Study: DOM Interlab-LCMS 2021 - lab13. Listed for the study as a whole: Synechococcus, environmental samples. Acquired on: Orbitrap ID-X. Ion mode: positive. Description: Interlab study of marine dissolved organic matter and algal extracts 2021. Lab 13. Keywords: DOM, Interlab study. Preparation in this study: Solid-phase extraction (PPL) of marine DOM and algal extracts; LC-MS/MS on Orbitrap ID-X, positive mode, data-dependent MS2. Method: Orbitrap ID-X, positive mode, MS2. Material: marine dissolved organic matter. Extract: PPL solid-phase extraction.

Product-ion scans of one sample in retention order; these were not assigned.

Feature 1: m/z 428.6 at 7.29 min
{315.4, 0.35}, {333.5, 0.50}, {347.5, 0.36}, {361.5, 0.48}, {365.5, 0.48}, {375.5, 0.42}, {379.5, 0.47}, {393.5, 1.00}, {410.6, 0.34}, {411.6, 0.69}

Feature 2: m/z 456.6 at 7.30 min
{361.5, 0.49}, {375.5, 0.40}, {389.5, 0.47}, {393.5, 0.39}, {403.6, 0.45}, {407.5, 0.68}, {421.6, 1.00}, {421.6, 0.69}, {439.6, 0.66}, {439.6, 0.43}

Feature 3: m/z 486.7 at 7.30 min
{373.5, 0.37}, {391.5, 0.48}, {419.5, 0.67}, {419.6, 0.42}, {433.6, 0.39}, {433.6, 0.57}, {437.6, 0.52}, {451.6, 1.00}, {451.6, 0.77}, {469.6, 0.38}

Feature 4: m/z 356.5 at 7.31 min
{198.3, 0.07}, {219.3, 0.06}, {261.4, 0.08}, {279.4, 0.09}, {293.4, 0.08}, {307.4, 0.06}, {321.5, 0.12}, {339.5, 0.14}, {356.6, 0.06}, {356.6, 1.00}

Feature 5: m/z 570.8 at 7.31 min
{110.2, 0.40}, {472.8, 1.00}, {473.8, 0.35}, {489.7, 0.20}, {503.7, 0.32}, {517.7, 0.20}, {535.7, 0.43}, {535.7, 0.32}, {553.7, 0.26}, {570.8, 0.72}

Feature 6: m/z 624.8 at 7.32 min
{155.2, 0.39}, {173.5, 0.56}, {254.4, 0.36}, {399.7, 1.00}, {571.7, 0.21}, {589.8, 0.27}, {589.8, 0.22}, {607.8, 0.20}, {624.9, 0.22}, {624.9, 0.19}

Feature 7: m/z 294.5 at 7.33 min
{175.2, 0.47}, {217.3, 0.50}, {234.3, 0.56}, {235.3, 0.49}, {262.4, 0.52}, {277.4, 0.55}, {294.4, 0.59}, {294.4, 1.00}, {294.5, 0.59}, {294.5, 0.60}

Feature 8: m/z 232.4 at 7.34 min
{69.1, 0.17}, {95.2, 0.09}, {97.2, 0.28}, {101.2, 0.24}, {113.2, 0.11}, {129.2, 1.00}, {155.3, 0.51}, {157.2, 0.15}, {197.3, 0.05}, {215.3, 0.32}

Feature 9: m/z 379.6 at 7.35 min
{95.1, 0.01}, {98.2, 0.02}, {152.3, 0.01}, {194.3, 0.01}, {250.3, 0.02}, {343.6, 0.02}, {361.6, 0.24}, {362.6, 0.05}, {363.5, 0.02}, {379.6, 1.00}

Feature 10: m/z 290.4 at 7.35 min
{121.2, 0.06}, {149.2, 0.32}, {163.2, 0.11}, {167.2, 0.23}, {181.3, 0.28}, {191.3, 0.09}, {209.3, 0.23}, {223.3, 1.00}, {255.4, 0.07}, {290.5, 0.06}

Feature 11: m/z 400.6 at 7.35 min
{190.3, 0.54}, {333.5, 0.16}, {347.5, 0.14}, {351.5, 0.15}, {351.5, 0.14}, {365.5, 0.14}, {365.5, 0.27}, {383.5, 0.14}, {383.5, 0.19}, {400.6, 1.00}

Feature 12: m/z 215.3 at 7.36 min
{67.1, 0.21}, {81.2, 0.13}, {91.1, 0.28}, {105.2, 0.20}, {107.2, 0.16}, {109.2, 0.32}, {133.2, 1.00}, {151.3, 0.54}, {161.3, 0.26}, {215.3, 0.95}

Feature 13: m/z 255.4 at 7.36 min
{107.2, 0.29}, {121.2, 0.27}, {135.2, 0.20}, {149.2, 1.00}, {163.2, 0.41}, {181.3, 0.38}, {191.3, 0.18}, {195.3, 0.14}, {205.3, 0.14}, {223.3, 0.79}

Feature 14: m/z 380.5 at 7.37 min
{303.4, 0.08}, {317.5, 0.08}, {345.5, 0.10}, {345.5, 0.10}, {348.5, 0.07}, {362.6, 0.19}, {363.5, 0.17}, {363.5, 0.09}, {380.5, 0.14}, {380.6, 1.00}

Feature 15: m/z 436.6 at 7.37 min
{341.5, 0.31}, {359.5, 0.34}, {373.5, 0.29}, {401.6, 0.66}, {419.5, 0.29}, {419.6, 0.87}, {436.6, 0.33}, {436.6, 0.73}, {436.7, 0.34}, {436.7, 1.00}

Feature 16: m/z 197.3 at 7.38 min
{57.1, 0.26}, {67.1, 0.19}, {91.1, 0.20}, {109.2, 0.28}, {109.2, 0.16}, {119.2, 0.21}, {123.2, 0.63}, {133.2, 0.22}, {137.2, 0.55}, {165.3, 1.00}

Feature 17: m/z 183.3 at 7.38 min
{57.1, 0.16}, {81.2, 0.24}, {95.2, 0.55}, {113.2, 0.15}, {123.2, 0.58}, {137.2, 0.20}, {141.2, 1.00}, {155.3, 0.20}, {165.3, 0.33}, {183.3, 0.93}

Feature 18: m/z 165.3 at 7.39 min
{57.1, 0.31}, {67.1, 0.24}, {91.1, 0.24}, {95.2, 0.16}, {109.2, 0.52}, {119.2, 0.36}, {123.2, 0.31}, {137.2, 0.75}, {165.3, 1.00}, {165.3, 0.23}

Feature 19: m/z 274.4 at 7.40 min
{119.2, 0.21}, {133.2, 0.08}, {147.2, 0.07}, {161.3, 0.37}, {179.3, 1.00}, {189.3, 0.12}, {207.3, 0.30}, {225.3, 0.34}, {243.4, 0.44}, {257.4, 0.14}

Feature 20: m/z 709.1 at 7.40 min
{89.1, 0.04}, {117.2, 1.00}, {118.2, 0.06}, {161.2, 0.12}, {173.5, 0.21}, {709.0, 0.06}, {709.1, 0.30}

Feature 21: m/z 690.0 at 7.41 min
{176.3, 0.14}, {177.3, 0.03}, {206.3, 0.03}, {234.3, 0.01}, {601.9, 0.23}, {603.0, 0.10}, {690.0, 0.02}, {690.0, 1.00}

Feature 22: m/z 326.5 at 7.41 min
{191.3, 0.33}, {205.3, 0.35}, {233.3, 0.36}, {251.4, 0.44}, {261.4, 0.50}, {265.4, 0.33}, {275.4, 0.34}, {279.4, 0.52}, {293.4, 1.00}, {311.5, 0.84}

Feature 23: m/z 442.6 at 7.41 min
{331.4, 0.35}, {349.5, 0.45}, {363.5, 0.31}, {367.5, 0.30}, {377.5, 0.47}, {381.5, 0.36}, {395.5, 0.67}, {409.6, 1.00}, {409.6, 0.49}, {427.6, 0.55}

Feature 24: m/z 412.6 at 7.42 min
{317.5, 0.47}, {345.5, 0.43}, {349.5, 0.44}, {359.5, 0.40}, {363.5, 0.42}, {377.5, 0.40}, {377.5, 0.99}, {395.5, 0.41}, {395.6, 0.97}, {412.7, 1.00}

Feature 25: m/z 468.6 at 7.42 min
{81.1, 0.71}, {141.2, 0.69}, {221.2, 1.00}, {415.6, 0.23}, {433.6, 0.32}, {433.6, 0.43}, {451.5, 0.34}, {451.6, 0.28}, {451.6, 0.27}, {468.7, 0.22}

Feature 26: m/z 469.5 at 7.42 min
{81.1, 0.77}, {139.2, 0.19}, {140.2, 0.14}, {141.2, 0.58}, {153.2, 0.14}, {173.5, 0.13}, {183.2, 0.14}, {221.2, 1.00}, {451.5, 0.36}, {469.5, 0.75}

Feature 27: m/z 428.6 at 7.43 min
{333.5, 0.44}, {347.5, 0.37}, {351.5, 0.31}, {361.5, 0.54}, {365.5, 0.37}, {375.5, 0.34}, {379.5, 0.54}, {393.5, 1.00}, {393.6, 0.31}, {411.6, 0.67}

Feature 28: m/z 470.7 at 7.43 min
{81.1, 0.51}, {141.2, 0.49}, {223.2, 0.44}, {375.5, 0.59}, {403.5, 0.51}, {417.6, 0.47}, {421.6, 0.55}, {435.6, 1.00}, {435.6, 0.57}, {453.6, 0.68}

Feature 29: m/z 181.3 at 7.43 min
{79.1, 0.30}, {93.2, 0.28}, {97.2, 0.41}, {105.2, 0.35}, {119.2, 0.46}, {121.2, 1.00}, {123.2, 0.55}, {145.2, 0.33}, {163.3, 0.32}, {181.3, 0.22}

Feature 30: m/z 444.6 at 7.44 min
{319.4, 0.37}, {333.5, 0.51}, {351.5, 0.50}, {361.5, 0.38}, {365.5, 0.35}, {379.5, 0.70}, {393.5, 0.50}, {397.5, 0.62}, {411.5, 0.33}, {411.6, 1.00}

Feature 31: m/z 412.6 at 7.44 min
{291.4, 0.39}, {319.4, 0.56}, {337.5, 0.47}, {347.5, 0.49}, {351.5, 0.52}, {361.5, 0.46}, {365.5, 0.74}, {379.5, 1.00}, {379.6, 0.78}, {397.5, 0.80}

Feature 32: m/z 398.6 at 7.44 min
{303.4, 0.52}, {317.5, 0.35}, {321.5, 0.41}, {331.4, 0.39}, {335.5, 0.42}, {349.5, 0.58}, {363.5, 1.00}, {363.5, 0.48}, {381.5, 0.91}, {398.6, 0.52}

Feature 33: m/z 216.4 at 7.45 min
{97.2, 0.21}, {119.2, 0.40}, {121.2, 0.89}, {123.2, 0.26}, {135.3, 0.15}, {139.2, 0.20}, {145.2, 0.27}, {163.3, 0.58}, {181.3, 1.00}, {199.3, 0.33}

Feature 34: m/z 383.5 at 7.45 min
{289.4, 0.26}, {305.4, 0.25}, {321.5, 0.32}, {335.4, 0.30}, {349.5, 0.45}, {349.5, 0.38}, {352.5, 0.23}, {367.5, 0.55}, {367.5, 0.36}, {383.6, 1.00}

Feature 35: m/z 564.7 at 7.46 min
{83.2, 0.11}, {86.1, 0.16}, {114.2, 1.00}, {144.2, 0.52}, {173.5, 0.08}, {519.6, 0.12}, {529.7, 0.13}, {547.8, 0.12}, {564.7, 0.87}, {564.8, 0.13}

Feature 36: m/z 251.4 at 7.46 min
{59.1, 0.55}, {149.2, 0.45}, {153.2, 0.31}, {167.3, 1.00}, {191.3, 0.45}, {191.3, 0.57}, {205.3, 0.31}, {209.3, 0.33}, {233.3, 0.32}, {251.4, 0.85}

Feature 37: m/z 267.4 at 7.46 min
{149.2, 0.13}, {152.2, 0.16}, {167.3, 0.28}, {176.2, 0.11}, {176.3, 0.09}, {190.3, 0.27}, {208.3, 0.11}, {209.3, 0.19}, {250.4, 1.00}, {251.4, 0.17}

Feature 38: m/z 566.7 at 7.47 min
{83.2, 0.11}, {86.1, 0.15}, {114.2, 0.98}, {115.2, 0.11}, {144.2, 0.54}, {173.5, 0.15}, {521.6, 0.14}, {531.7, 0.14}, {531.8, 0.10}, {566.7, 1.00}

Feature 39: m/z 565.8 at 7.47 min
{83.2, 0.10}, {86.1, 0.19}, {114.2, 1.00}, {144.2, 0.56}, {513.7, 0.08}, {521.6, 0.16}, {531.7, 0.16}, {531.8, 0.12}, {549.7, 0.11}, {565.7, 0.09}

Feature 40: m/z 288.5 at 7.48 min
{96.2, 0.27}, {114.2, 1.00}, {129.2, 0.18}, {206.3, 0.21}, {221.3, 0.15}, {224.4, 0.37}, {228.4, 0.22}, {253.4, 0.14}, {256.4, 0.45}, {288.5, 0.17}

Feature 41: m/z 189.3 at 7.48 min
{55.1, 0.71}, {69.1, 0.26}, {83.2, 1.00}, {105.2, 0.30}, {111.2, 0.43}, {119.2, 0.27}, {147.2, 0.29}, {161.3, 0.73}, {189.3, 0.98}, {189.3, 0.42}

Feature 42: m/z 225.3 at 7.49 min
{55.1, 0.16}, {105.2, 0.15}, {111.2, 0.25}, {119.2, 0.23}, {133.2, 0.19}, {151.3, 0.18}, {161.3, 0.58}, {179.3, 1.00}, {189.3, 0.27}, {207.3, 0.30}

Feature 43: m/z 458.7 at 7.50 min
{345.5, 0.34}, {363.5, 0.52}, {373.5, 0.31}, {391.5, 0.61}, {395.6, 0.30}, {405.6, 0.38}, {409.6, 0.61}, {423.6, 1.00}, {423.6, 0.34}, {441.6, 0.53}

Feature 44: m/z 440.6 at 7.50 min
{345.5, 0.49}, {359.5, 0.37}, {373.5, 0.41}, {377.5, 0.41}, {391.5, 0.54}, {405.6, 1.00}, {405.6, 0.50}, {423.6, 0.98}, {423.6, 0.33}, {440.6, 0.62}

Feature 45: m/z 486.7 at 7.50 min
{391.5, 0.59}, {419.5, 0.60}, {419.6, 0.67}, {423.6, 0.48}, {433.6, 0.57}, {437.6, 0.83}, {437.6, 0.50}, {451.6, 0.86}, {451.6, 1.00}, {469.6, 0.63}

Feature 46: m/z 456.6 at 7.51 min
{361.5, 0.55}, {389.5, 0.54}, {393.5, 0.48}, {403.6, 0.43}, {407.5, 0.70}, {421.6, 1.00}, {421.6, 0.91}, {439.6, 0.81}, {439.6, 0.49}, {456.6, 0.42}

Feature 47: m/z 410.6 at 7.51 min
{315.4, 0.43}, {333.5, 0.37}, {347.5, 0.46}, {361.5, 0.46}, {375.5, 0.88}, {375.6, 0.45}, {393.5, 1.00}, {393.6, 0.37}, {410.6, 0.54}, {410.6, 0.62}

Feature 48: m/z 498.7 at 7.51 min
{385.5, 0.32}, {403.5, 0.39}, {417.6, 0.29}, {421.6, 0.30}, {431.6, 0.43}, {445.6, 0.51}, {449.6, 0.44}, {463.7, 1.00}, {464.7, 0.35}, {481.7, 0.50}

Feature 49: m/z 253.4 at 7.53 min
{107.2, 0.53}, {135.2, 0.98}, {149.2, 0.65}, {163.2, 0.59}, {177.3, 0.86}, {181.3, 0.52}, {195.3, 0.90}, {219.4, 1.00}, {223.3, 0.76}, {237.4, 0.72}

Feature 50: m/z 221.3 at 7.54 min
{85.1, 0.34}, {121.2, 0.35}, {135.2, 0.30}, {137.2, 0.78}, {161.3, 0.67}, {163.2, 1.00}, {175.3, 0.29}, {179.3, 0.27}, {203.3, 0.40}, {221.3, 0.92}

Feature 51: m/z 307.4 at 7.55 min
{173.3, 0.18}, {187.3, 0.19}, {187.3, 0.22}, {229.3, 0.25}, {247.3, 0.26}, {247.4, 0.25}, {289.4, 0.30}, {307.4, 0.24}, {307.5, 0.49}, {307.5, 1.00}

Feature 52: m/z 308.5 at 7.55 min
{203.3, 0.36}, {231.3, 0.38}, {248.4, 0.49}, {276.4, 0.55}, {290.4, 0.37}, {291.4, 0.35}, {308.5, 1.00}, {308.5, 0.40}, {308.5, 0.32}, {308.6, 0.74}

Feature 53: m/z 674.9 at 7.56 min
{112.2, 0.30}, {153.2, 0.13}, {156.3, 0.54}, {173.5, 0.81}, {589.8, 0.13}, {596.0, 0.19}, {614.0, 0.16}, {632.1, 0.13}, {658.1, 1.00}, {675.0, 0.31}

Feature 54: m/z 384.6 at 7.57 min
{117.2, 1.00}, {175.3, 0.49}, {289.4, 0.28}, {335.4, 0.31}, {349.5, 0.36}, {349.5, 0.42}, {367.5, 0.39}, {367.5, 0.42}, {367.6, 0.85}, {384.6, 0.26}

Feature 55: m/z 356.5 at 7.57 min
{222.3, 0.38}, {254.4, 0.40}, {261.4, 0.41}, {293.4, 0.41}, {296.4, 0.51}, {307.4, 0.44}, {321.5, 0.54}, {324.5, 1.00}, {339.5, 0.64}, {356.6, 0.54}

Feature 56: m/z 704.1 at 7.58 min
{146.8, 0.02}, {173.5, 0.02}, {190.3, 0.11}, {191.3, 0.01}, {220.4, 0.09}, {221.4, 0.02}, {248.4, 0.06}, {616.0, 0.19}, {617.0, 0.08}, {704.1, 1.00}

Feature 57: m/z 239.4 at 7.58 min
{85.1, 1.00}, {95.2, 0.32}, {97.2, 0.35}, {107.2, 0.39}, {125.2, 0.80}, {137.2, 0.63}, {161.3, 0.32}, {179.3, 0.49}, {221.3, 0.47}, {239.4, 0.46}

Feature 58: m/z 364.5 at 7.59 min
{287.4, 0.48}, {305.4, 0.37}, {329.5, 0.52}, {329.5, 0.36}, {347.5, 1.00}, {347.5, 0.37}, {364.5, 0.35}, {364.5, 0.63}, {364.6, 0.38}, {364.6, 0.37}

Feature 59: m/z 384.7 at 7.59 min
{117.2, 1.00}, {175.3, 0.53}, {289.4, 0.23}, {335.4, 0.27}, {349.5, 0.25}, {349.5, 0.46}, {367.5, 0.29}, {367.5, 0.36}, {367.6, 0.76}, {384.6, 0.24}

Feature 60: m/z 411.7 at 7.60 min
{244.4, 0.02}, {258.4, 0.02}, {262.5, 0.02}, {363.5, 0.02}, {375.6, 0.05}, {377.5, 0.04}, {393.7, 0.30}, {394.7, 0.07}, {395.6, 0.03}, {411.7, 1.00}

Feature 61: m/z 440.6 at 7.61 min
{345.5, 0.46}, {363.5, 0.43}, {373.5, 0.41}, {377.5, 0.42}, {391.5, 0.61}, {405.6, 0.98}, {405.6, 0.57}, {423.6, 1.00}, {423.6, 0.38}, {440.6, 0.52}

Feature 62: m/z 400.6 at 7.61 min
{114.2, 0.56}, {242.4, 1.00}, {305.4, 0.33}, {333.5, 0.32}, {351.5, 0.37}, {365.5, 0.65}, {383.5, 0.28}, {383.6, 0.38}, {400.6, 0.32}, {400.7, 0.28}

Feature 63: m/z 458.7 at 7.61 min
{331.4, 0.35}, {345.5, 0.43}, {363.5, 0.43}, {377.5, 0.33}, {391.5, 0.64}, {405.6, 0.37}, {409.6, 0.60}, {423.6, 1.00}, {423.6, 0.43}, {441.6, 0.56}

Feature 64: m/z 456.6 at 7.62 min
{361.5, 0.57}, {389.5, 0.60}, {389.5, 0.51}, {403.6, 0.55}, {407.5, 0.70}, {407.6, 0.46}, {421.6, 1.00}, {421.6, 0.98}, {439.6, 0.79}, {439.6, 0.49}

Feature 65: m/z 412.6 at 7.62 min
{258.4, 0.15}, {317.5, 0.08}, {345.5, 0.06}, {349.5, 0.06}, {363.5, 0.09}, {377.5, 0.15}, {394.7, 0.20}, {395.5, 0.06}, {395.6, 0.14}, {412.7, 1.00}

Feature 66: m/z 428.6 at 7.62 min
{315.4, 0.36}, {333.5, 0.49}, {351.5, 0.38}, {361.5, 0.52}, {365.5, 0.39}, {375.5, 0.38}, {379.5, 0.68}, {393.5, 1.00}, {393.6, 0.36}, {411.6, 0.72}

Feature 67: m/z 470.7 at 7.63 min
{375.5, 0.47}, {403.5, 0.47}, {407.6, 0.39}, {417.6, 0.43}, {417.6, 0.45}, {421.6, 0.62}, {435.6, 1.00}, {435.6, 0.62}, {453.6, 0.64}, {453.7, 0.37}

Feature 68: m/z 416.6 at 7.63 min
{303.4, 0.54}, {307.4, 0.43}, {321.5, 0.77}, {339.5, 0.48}, {349.5, 0.71}, {353.5, 0.56}, {363.5, 0.50}, {367.5, 0.98}, {381.5, 1.00}, {399.6, 0.71}

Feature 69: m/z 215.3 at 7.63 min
{69.1, 0.43}, {95.2, 0.31}, {97.2, 0.53}, {101.2, 0.36}, {119.2, 1.00}, {129.2, 0.99}, {137.2, 0.85}, {147.2, 0.30}, {155.3, 0.57}, {165.3, 0.61}

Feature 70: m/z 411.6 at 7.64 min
{201.3, 0.05}, {317.5, 0.06}, {333.5, 0.04}, {345.5, 0.04}, {359.5, 0.04}, {363.5, 0.05}, {377.5, 0.11}, {393.7, 0.31}, {395.6, 0.10}, {411.7, 1.00}

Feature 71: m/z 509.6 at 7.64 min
{150.2, 0.20}, {151.2, 0.13}, {277.2, 1.00}, {278.3, 0.12}, {475.6, 0.12}, {475.7, 0.14}, {493.7, 0.15}, {493.7, 0.12}, {509.7, 0.20}, {509.7, 0.12}

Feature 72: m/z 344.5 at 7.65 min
{217.3, 0.57}, {235.3, 0.56}, {249.4, 0.60}, {267.4, 0.66}, {277.4, 0.54}, {295.4, 0.98}, {309.4, 0.67}, {327.5, 0.85}, {344.6, 0.75}, {344.6, 1.00}

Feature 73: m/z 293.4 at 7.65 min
{59.1, 0.26}, {101.2, 1.00}, {173.3, 0.19}, {187.3, 0.23}, {215.3, 0.22}, {233.3, 0.31}, {261.4, 0.21}, {275.4, 0.20}, {276.4, 0.16}, {293.4, 0.40}

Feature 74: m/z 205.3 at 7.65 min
{59.1, 0.32}, {87.1, 0.16}, {119.2, 0.15}, {131.2, 0.17}, {145.2, 0.50}, {159.3, 0.28}, {163.3, 0.25}, {187.3, 0.36}, {205.3, 0.18}, {205.3, 1.00}

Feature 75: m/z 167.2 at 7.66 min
{67.1, 0.18}, {79.1, 0.21}, {81.2, 0.62}, {91.1, 0.49}, {95.1, 0.65}, {95.2, 0.29}, {109.2, 1.00}, {123.2, 0.35}, {137.2, 0.19}, {141.2, 0.18}

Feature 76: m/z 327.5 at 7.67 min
{189.3, 0.94}, {207.3, 0.66}, {217.3, 1.00}, {235.3, 0.91}, {249.4, 0.85}, {267.4, 0.67}, {277.4, 0.67}, {287.3, 0.69}, {295.4, 0.87}, {327.4, 0.61}

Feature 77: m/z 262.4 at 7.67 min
{107.2, 0.16}, {149.2, 0.35}, {167.3, 1.00}, {177.3, 0.16}, {181.3, 0.16}, {195.3, 0.47}, {213.3, 0.26}, {216.3, 0.19}, {231.4, 0.16}, {262.4, 0.18}

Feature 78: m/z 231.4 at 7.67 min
{55.1, 0.06}, {83.2, 0.05}, {93.2, 0.32}, {111.2, 0.22}, {121.2, 0.12}, {139.2, 1.00}, {167.2, 0.57}, {199.3, 0.06}

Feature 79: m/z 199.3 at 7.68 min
{55.1, 0.16}, {57.1, 0.20}, {83.2, 0.08}, {93.2, 0.26}, {111.2, 0.27}, {121.2, 0.09}, {139.2, 1.00}, {163.3, 0.16}, {167.2, 0.38}, {181.3, 0.09}

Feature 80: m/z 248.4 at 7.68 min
{93.2, 0.20}, {111.2, 0.14}, {121.2, 0.10}, {139.2, 1.00}, {153.2, 0.05}, {167.2, 0.93}, {171.3, 0.07}, {199.3, 0.33}

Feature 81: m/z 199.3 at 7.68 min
{55.1, 0.17}, {57.1, 0.21}, {83.2, 0.09}, {93.2, 0.27}, {111.2, 0.28}, {121.2, 0.09}, {139.2, 1.00}, {163.3, 0.16}, {167.2, 0.38}, {181.3, 0.10}

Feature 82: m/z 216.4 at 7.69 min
{57.1, 0.52}, {79.1, 0.11}, {93.2, 0.07}, {107.2, 0.15}, {121.2, 0.19}, {135.3, 0.19}, {145.2, 0.14}, {163.3, 0.76}, {181.3, 1.00}, {199.3, 0.28}

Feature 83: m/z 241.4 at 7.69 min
{91.1, 0.30}, {123.2, 0.32}, {127.2, 0.63}, {135.2, 0.20}, {159.3, 0.25}, {177.3, 0.45}, {187.3, 0.24}, {195.3, 0.20}, {205.3, 1.00}, {223.4, 0.72}

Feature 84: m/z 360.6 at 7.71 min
{95.2, 0.41}, {98.2, 0.14}, {123.2, 0.21}, {140.2, 0.41}, {155.3, 0.27}, {158.3, 0.19}, {172.3, 1.00}, {190.3, 0.31}, {342.6, 0.18}, {360.6, 0.62}

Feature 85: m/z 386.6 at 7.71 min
{231.3, 0.39}, {277.4, 0.37}, {291.4, 0.62}, {309.4, 0.38}, {319.4, 0.51}, {323.5, 0.45}, {337.5, 0.70}, {351.5, 1.00}, {369.5, 0.70}, {386.6, 0.40}

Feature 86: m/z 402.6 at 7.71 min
{247.3, 0.29}, {307.4, 0.46}, {325.5, 0.34}, {335.4, 0.37}, {339.5, 0.30}, {353.5, 0.47}, {367.5, 0.44}, {367.5, 0.32}, {385.5, 0.31}, {402.7, 1.00}

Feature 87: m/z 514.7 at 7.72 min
{114.2, 0.41}, {242.4, 0.37}, {355.6, 0.58}, {447.6, 0.34}, {461.6, 0.25}, {465.6, 0.29}, {465.6, 0.26}, {479.7, 0.42}, {497.7, 0.24}, {514.9, 1.00}

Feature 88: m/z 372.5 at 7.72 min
{277.4, 0.67}, {295.4, 0.81}, {309.4, 0.55}, {323.4, 0.82}, {337.5, 0.77}, {337.5, 0.82}, {355.5, 0.77}, {355.5, 0.51}, {356.4, 0.63}, {372.6, 1.00}

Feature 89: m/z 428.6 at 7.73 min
{333.5, 0.37}, {347.5, 0.24}, {351.5, 0.26}, {361.5, 0.37}, {365.5, 0.30}, {379.5, 0.48}, {393.5, 0.62}, {393.6, 0.28}, {411.6, 0.56}, {428.7, 1.00}

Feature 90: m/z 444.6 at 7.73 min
{331.4, 0.42}, {349.5, 0.72}, {363.5, 0.40}, {367.5, 0.41}, {377.5, 0.66}, {381.5, 0.45}, {395.5, 0.80}, {409.6, 1.00}, {409.6, 0.72}, {427.6, 0.68}

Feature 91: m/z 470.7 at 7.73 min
{375.5, 0.53}, {389.5, 0.34}, {403.5, 0.60}, {403.6, 0.33}, {417.6, 0.38}, {417.6, 0.37}, {421.6, 0.65}, {435.6, 1.00}, {435.6, 0.60}, {453.6, 0.63}

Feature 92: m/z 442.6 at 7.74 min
{329.5, 0.40}, {347.5, 0.47}, {365.5, 0.32}, {375.5, 0.51}, {379.6, 0.34}, {389.5, 0.34}, {393.5, 0.52}, {407.5, 0.34}, {407.6, 1.00}, {425.6, 0.76}

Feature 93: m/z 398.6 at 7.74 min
{131.2, 0.72}, {303.4, 0.53}, {317.5, 0.39}, {321.5, 0.49}, {331.4, 0.49}, {335.5, 0.48}, {349.5, 0.77}, {363.5, 1.00}, {363.5, 0.53}, {381.5, 0.85}

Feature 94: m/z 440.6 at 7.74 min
{345.5, 0.53}, {363.5, 0.44}, {373.5, 0.47}, {377.5, 0.41}, {391.5, 0.67}, {405.6, 0.90}, {405.6, 0.51}, {423.6, 1.00}, {423.6, 0.41}, {440.6, 0.55}

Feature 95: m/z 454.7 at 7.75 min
{359.5, 0.51}, {373.5, 0.36}, {377.5, 0.40}, {387.5, 0.48}, {391.6, 0.45}, {401.6, 0.36}, {405.6, 0.53}, {419.6, 1.00}, {437.6, 0.95}, {454.7, 0.43}

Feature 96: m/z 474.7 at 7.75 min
{347.5, 0.53}, {379.5, 0.62}, {407.5, 0.79}, {407.6, 0.65}, {421.6, 0.64}, {425.6, 0.75}, {425.6, 0.56}, {439.6, 1.00}, {439.6, 0.74}, {474.8, 0.75}

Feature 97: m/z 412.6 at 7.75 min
{319.4, 0.58}, {337.5, 0.57}, {347.5, 0.52}, {351.5, 0.56}, {361.5, 0.52}, {365.5, 0.81}, {379.5, 0.92}, {379.6, 1.00}, {397.5, 0.87}, {397.6, 0.57}

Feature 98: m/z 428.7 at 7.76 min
{252.4, 0.06}, {333.5, 0.04}, {361.5, 0.04}, {365.5, 0.03}, {379.5, 0.05}, {392.7, 0.14}, {393.5, 0.07}, {393.6, 0.04}, {411.6, 0.05}, {428.7, 1.00}

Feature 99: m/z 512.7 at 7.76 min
{417.6, 0.52}, {445.6, 0.55}, {445.6, 0.40}, {459.6, 0.45}, {459.7, 0.63}, {463.6, 0.59}, {477.6, 0.87}, {477.7, 1.00}, {495.7, 0.67}, {495.7, 0.53}

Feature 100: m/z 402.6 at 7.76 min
{293.4, 0.54}, {307.4, 0.90}, {325.5, 0.76}, {335.4, 0.74}, {339.5, 0.65}, {353.5, 1.00}, {367.5, 0.94}, {367.5, 0.63}, {385.5, 0.78}, {402.7, 0.95}

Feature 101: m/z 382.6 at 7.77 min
{115.2, 0.57}, {273.4, 0.32}, {287.4, 0.47}, {305.4, 0.50}, {319.5, 0.43}, {333.5, 0.40}, {347.5, 0.66}, {347.5, 0.30}, {365.5, 1.00}, {382.6, 0.42}

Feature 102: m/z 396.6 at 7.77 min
{203.3, 0.68}, {301.4, 0.47}, {319.5, 0.44}, {347.5, 0.45}, {361.5, 0.55}, {361.5, 0.87}, {379.5, 0.81}, {379.6, 1.00}, {396.6, 0.59}, {396.6, 0.44}

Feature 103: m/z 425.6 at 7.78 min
{345.5, 0.37}, {363.5, 0.46}, {373.5, 0.44}, {377.5, 0.39}, {391.5, 0.67}, {391.6, 1.00}, {407.6, 0.37}, {408.6, 0.42}, {409.6, 0.77}, {409.6, 0.75}

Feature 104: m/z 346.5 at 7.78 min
{107.2, 0.31}, {149.2, 0.81}, {153.2, 0.29}, {167.2, 0.81}, {181.3, 0.34}, {247.3, 0.52}, {265.4, 0.19}, {279.4, 1.00}, {311.5, 0.21}, {346.5, 0.20}

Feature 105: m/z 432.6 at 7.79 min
{277.4, 0.60}, {305.4, 0.56}, {319.4, 0.56}, {323.4, 0.45}, {337.5, 0.92}, {355.5, 0.51}, {365.5, 0.88}, {383.5, 1.00}, {397.5, 0.96}, {432.7, 0.46}

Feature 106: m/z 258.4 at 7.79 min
{111.2, 0.42}, {113.2, 1.00}, {121.2, 0.07}, {177.3, 0.12}, {195.3, 0.10}, {205.3, 0.10}, {223.4, 0.38}, {241.4, 0.26}, {258.4, 0.05}

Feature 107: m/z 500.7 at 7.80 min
{387.5, 0.48}, {405.6, 0.48}, {433.6, 0.69}, {433.6, 0.46}, {447.6, 0.46}, {447.6, 0.53}, {451.6, 0.70}, {465.6, 1.00}, {465.7, 0.71}, {483.7, 0.69}

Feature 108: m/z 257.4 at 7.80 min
{111.2, 0.32}, {113.2, 0.65}, {137.2, 0.64}, {137.2, 0.30}, {161.3, 0.39}, {165.2, 0.37}, {165.3, 0.32}, {179.3, 0.53}, {197.3, 0.29}, {207.3, 1.00}

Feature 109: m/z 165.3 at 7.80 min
{67.1, 0.41}, {91.1, 0.57}, {93.2, 0.18}, {109.2, 0.31}, {119.2, 0.92}, {123.2, 0.16}, {137.2, 1.00}, {147.2, 0.28}, {165.3, 0.71}, {165.3, 0.22}

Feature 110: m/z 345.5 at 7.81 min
{107.2, 0.24}, {149.2, 0.54}, {153.2, 0.32}, {167.2, 0.66}, {181.3, 0.36}, {247.3, 0.35}, {279.4, 0.70}, {345.5, 0.30}, {345.5, 0.54}, {345.6, 1.00}

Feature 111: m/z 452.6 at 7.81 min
{357.5, 0.51}, {375.5, 0.35}, {389.5, 0.43}, {403.5, 0.57}, {417.6, 0.78}, {417.6, 0.74}, {435.6, 1.00}, {435.6, 0.70}, {452.6, 0.58}, {452.7, 0.46}

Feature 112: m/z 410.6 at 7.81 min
{189.1, 1.00}, {333.3, 0.65}, {333.5, 0.25}, {347.5, 0.23}, {361.5, 0.24}, {375.5, 0.36}, {375.6, 0.22}, {393.5, 0.47}, {393.6, 0.24}, {410.6, 0.25}

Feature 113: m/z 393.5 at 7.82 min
{287.4, 0.40}, {315.4, 0.45}, {331.5, 0.43}, {333.5, 0.35}, {359.5, 0.71}, {362.5, 0.38}, {376.6, 0.40}, {377.5, 1.00}, {393.5, 0.87}, {393.6, 0.37}

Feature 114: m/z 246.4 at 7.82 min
{97.2, 0.95}, {101.1, 1.00}, {115.2, 0.31}, {133.2, 0.40}, {137.2, 0.38}, {151.3, 0.73}, {161.3, 0.36}, {173.5, 0.38}, {179.3, 0.84}, {197.3, 0.47}

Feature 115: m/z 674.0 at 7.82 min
{156.3, 0.02}, {173.5, 0.02}, {173.5, 0.06}, {176.3, 0.14}, {177.3, 0.02}, {206.3, 0.04}, {585.9, 0.23}, {586.9, 0.09}, {673.9, 0.02}, {674.0, 1.00}

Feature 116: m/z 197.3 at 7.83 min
{55.1, 0.57}, {91.1, 0.39}, {93.2, 0.37}, {101.1, 0.37}, {119.2, 0.62}, {133.2, 0.40}, {137.2, 1.00}, {151.3, 0.39}, {165.3, 0.42}, {197.3, 0.34}

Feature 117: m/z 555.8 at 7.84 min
{443.6, 0.42}, {475.7, 0.44}, {489.7, 0.59}, {503.7, 0.58}, {503.7, 0.46}, {507.7, 0.47}, {521.7, 0.45}, {521.7, 1.00}, {521.8, 0.49}, {539.7, 0.54}

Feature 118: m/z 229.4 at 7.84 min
{81.2, 0.14}, {105.2, 0.16}, {119.2, 0.18}, {147.3, 0.68}, {149.2, 0.13}, {165.3, 0.49}, {175.3, 0.12}, {193.3, 1.00}, {211.3, 0.21}, {229.4, 0.24}
